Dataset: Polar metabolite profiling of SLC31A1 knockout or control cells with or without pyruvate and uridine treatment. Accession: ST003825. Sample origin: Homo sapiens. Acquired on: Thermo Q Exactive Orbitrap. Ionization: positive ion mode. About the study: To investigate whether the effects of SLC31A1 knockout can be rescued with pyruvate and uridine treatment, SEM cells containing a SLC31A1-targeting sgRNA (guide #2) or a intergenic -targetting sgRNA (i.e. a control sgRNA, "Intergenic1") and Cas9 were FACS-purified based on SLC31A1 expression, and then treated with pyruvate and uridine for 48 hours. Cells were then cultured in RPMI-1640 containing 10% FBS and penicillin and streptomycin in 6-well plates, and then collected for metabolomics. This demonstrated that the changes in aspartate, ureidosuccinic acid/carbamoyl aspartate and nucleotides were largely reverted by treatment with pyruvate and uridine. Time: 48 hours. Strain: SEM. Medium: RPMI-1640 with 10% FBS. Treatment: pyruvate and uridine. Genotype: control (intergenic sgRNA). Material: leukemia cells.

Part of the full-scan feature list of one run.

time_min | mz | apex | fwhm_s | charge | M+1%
4.41 | 253.081 | 2.8e4 | 35 | - | -
4.41 | 217.107 | 2.8e4 | 33 | - | -
4.41 | 768.580 | 2.7e4 | 13 | - | -
4.41 | 349.067 | 2.7e4 | 12 | - | -
4.43 | 113.034 | 3.8e4 | 16 | - | -
4.43 | 121.069 | 3.3e4 | 12 | - | -
4.43 | 434.311 | 3.2e4 | 34 | - | -
4.43 | 229.118 | 3.0e4 | 24 | - | -
4.46 | 158.117 | 1.2e5 | 21 | - | -
4.46 | 222.097 | 1.1e5 | 22 | - | -
4.46 | 126.074 | 2.8e4 | 10 | - | -
4.48 | 120.081 | 3.7e5 | 6 | - | -
4.48 | 187.180 | 1.7e5 | 19 | 1 | 13
4.48 | 89.995 | 1.5e5 | 31 | - | -
4.48 | 417.995 | 6.8e4 | 81 | - | -
4.48 | 770.556 | 3.0e4 | 27 | - | -
4.51 | 230.113 | 8.7e4 | 22 | - | -
4.51 | 237.196 | 2.7e4 | 10 | - | -
4.53 | 198.149 | 3.0e4 | 33 | - | -
4.53 | 193.061 | 2.7e4 | 9 | - | -
4.56 | 182.094 | 7.9e4 | 16 | - | -
4.56 | 160.133 | 2.9e4 | 34 | - | -
4.58 | 544.033 | 1.7e5 | 78 | - | -
4.58 | 187.108 | 8.1e4 | 34 | - | -
4.58 | 205.070 | 4.3e4 | 34 | - | -
4.58 | 229.154 | 3.7e4 | 28 | - | -
4.58 | 159.113 | 3.1e4 | 15 | - | -
4.61 | 810.033 | 5.5e4 | 28 | - | -
4.61 | 176.070 | 3.5e4 | 35 | - | -
4.63 | 262.092 | 9.6e4 | 27 | - | -
4.63 | 188.128 | 4.2e4 | 41 | - | -
4.63 | 193.143 | 3.5e4 | 31 | - | -
4.63 | 414.979 | 3.2e4 | 7 | - | -
4.63 | 283.174 | 2.9e4 | 58 | - | -
4.65 | 814.969 | 7.7e4 | 64 | - | -
4.65 | 233.113 | 3.0e4 | 40 | - | -
4.65 | 413.942 | 2.8e4 | 18 | - | -
4.65 | 331.112 | 2.7e4 | 21 | - | -
4.68 | 88.075 | 3.9e5 | 7 | - | -
4.68 | 217.140 | 1.1e5 | 19 | - | -
4.68 | 118.065 | 8.5e4 | 22 | - | -
4.68 | 154.097 | 4.9e4 | 15 | - | -
4.68 | 249.134 | 3.7e4 | 15 | - | -
4.68 | 193.159 | 3.3e4 | 46 | - | -
4.68 | 198.113 | 3.1e4 | 13 | - | -
4.68 | 193.133 | 2.8e4 | 12 | - | -
4.70 | 128.101 | 2.9e5 | 12 | - | -
4.70 | 207.113 | 6.3e4 | 19 | - | -
4.70 | 131.049 | 5.1e4 | 16 | - | -
4.70 | 199.116 | 4.9e4 | 25 | - | -
4.70 | 103.039 | 4.7e4 | 67 | - | -
4.73 | 414.033 | 1.8e5 | 18 | - | -
4.73 | 414.221 | 5.8e4 | 18 | - | -
4.73 | 176.120 | 4.2e4 | 21 | - | -
4.73 | 371.313 | 3.6e4 | 70 | - | -
4.73 | 157.170 | 3.3e4 | 43 | - | -
4.73 | 163.133 | 2.9e4 | 25 | - | -
4.75 | 413.959 | 7.2e4 | 52 | - | -
4.75 | 240.086 | 6.4e4 | 46 | - | -
4.75 | 152.107 | 5.7e4 | 22 | - | -
4.75 | 158.090 | 5.7e4 | 21 | - | -
4.75 | 144.174 | 3.5e4 | 27 | - | -
4.75 | 178.118 | 3.5e4 | 28 | - | -
4.75 | 190.086 | 3.5e4 | 21 | - | -
4.75 | 192.138 | 3.2e4 | 21 | - | -
4.75 | 207.124 | 3.2e4 | 71 | - | -
4.75 | 871.934 | 3.1e4 | 36 | - | -
4.75 | 240.152 | 2.8e4 | 9 | - | -
4.75 | 122.060 | 2.7e4 | 27 | - | -
4.78 | 111.081 | 1.0e5 | 24 | - | -
4.78 | 140.079 | 7.4e4 | 16 | - | -
4.78 | 174.107 | 3.3e4 | 19 | - | -
4.80 | 168.065 | 2.4e5 | 34 | - | -
4.80 | 142.050 | 1.7e5 | 21 | - | -
4.80 | 108.044 | 4.3e4 | 75 | - | -
4.80 | 103.054 | 3.7e4 | 21 | - | -
4.80 | 270.103 | 3.4e4 | 53 | - | -
4.80 | 173.038 | 2.8e4 | 10 | - | -
4.83 | 331.112 | 2.7e4 | 9 | - | -
4.88 | 103.500 | 6.7e4 | 71 | - | -
4.88 | 545.036 | 4.1e4 | 71 | - | -
4.88 | 156.085 | 4.0e4 | 43 | - | -
4.88 | 222.031 | 3.0e4 | 18 | - | -
4.90 | 414.227 | 9.1e4 | 15 | - | -
4.90 | 810.051 | 8.0e4 | 70 | - | -
4.90 | 90.218 | 5.6e4 | 70 | - | -
4.90 | 842.943 | 3.0e4 | 16 | - | -
4.90 | 403.303 | 2.9e4 | 38 | - | -
4.93 | 413.775 | 6.6e4 | 16 | - | -
4.93 | 184.097 | 5.7e4 | 87 | - | -
4.95 | 132.102 | 1.0e5 | 6 | - | -
4.95 | 245.194 | 3.3e4 | 41 | - | -
4.95 | 237.196 | 2.7e4 | 18 | - | -
4.97 | 200.176 | 3.1e4 | 10 | - | -
5.02 | 813.969 | 3.1e5 | 70 | - | -
5.02 | 202.107 | 1.3e5 | 86 | - | -
5.02 | 245.095 | 5.0e4 | 16 | - | -
5.02 | 216.123 | 3.0e4 | 46 | - | -
5.02 | 395.993 | 2.9e4 | 13 | - | -
5.02 | 159.113 | 2.7e4 | 18 | - | -
